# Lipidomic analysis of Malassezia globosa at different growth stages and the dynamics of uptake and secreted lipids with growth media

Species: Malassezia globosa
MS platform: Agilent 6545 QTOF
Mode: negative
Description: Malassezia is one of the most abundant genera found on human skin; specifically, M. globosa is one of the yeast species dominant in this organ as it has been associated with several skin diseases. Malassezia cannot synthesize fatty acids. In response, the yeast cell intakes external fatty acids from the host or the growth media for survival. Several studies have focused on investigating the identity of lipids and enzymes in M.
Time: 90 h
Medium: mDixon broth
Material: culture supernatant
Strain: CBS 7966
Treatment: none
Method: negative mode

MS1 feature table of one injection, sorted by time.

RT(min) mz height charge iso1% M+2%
20.43 516.324 2.1e3 - - -
20.43 381.233 1.4e3 - - -
20.43 163.003 1.1e3 - - -
20.44 175.004 1.8e3 - - -
20.45 139.007 2.1e3 - - -
20.45 156.014 1.2e3 - - -
20.45 257.937 1.3e3 - - -
20.46 104.997 1.4e3 - - -
20.47 1380.318 2.3e3 1 117 90
20.47 297.048 1.6e3 - - -
20.47 265.149 1.4e3 - - -
20.47 1493.313 1.4e3 1 103 110
20.48 1379.317 1.4e3 - - -
20.49 218.031 1.4e3 - - -
20.49 761.600 1.1e3 - - -
20.49 371.067 1.7e3 - - -
20.50 170.833 1.2e3 - - -
20.52 173.005 9.9e2 - - -
20.53 201.021 1.0e3 - - -
20.54 112.007 1.3e3 - - -
20.54 824.632 1.0e3 - - -
20.55 1477.375 9.7e2 1 79 62
20.55 201.056 9.0e2 - - -
20.57 447.314 1.4e3 - - -
20.57 104.001 1.2e3 - - -
20.57 946.698 1.0e3 2 101 -
20.57 313.079 2.4e3 - - -
20.57 204.001 1.8e3 - - -
20.57 291.052 1.4e3 - - -
20.57 205.053 1.0e3 - - -
20.57 314.080 9.1e2 - - -
20.58 105.017 1.3e3 - - -
20.58 115.001 1.3e3 - - -
20.58 191.001 1.1e3 - - -
20.58 260.008 1.0e3 - - -
20.58 1685.395 9.9e2 1 134 -
20.58 186.007 2.1e3 - - -
20.58 223.029 2.1e3 - - -
20.58 218.053 1.2e3 - - -
20.58 149.009 9.5e2 - - -
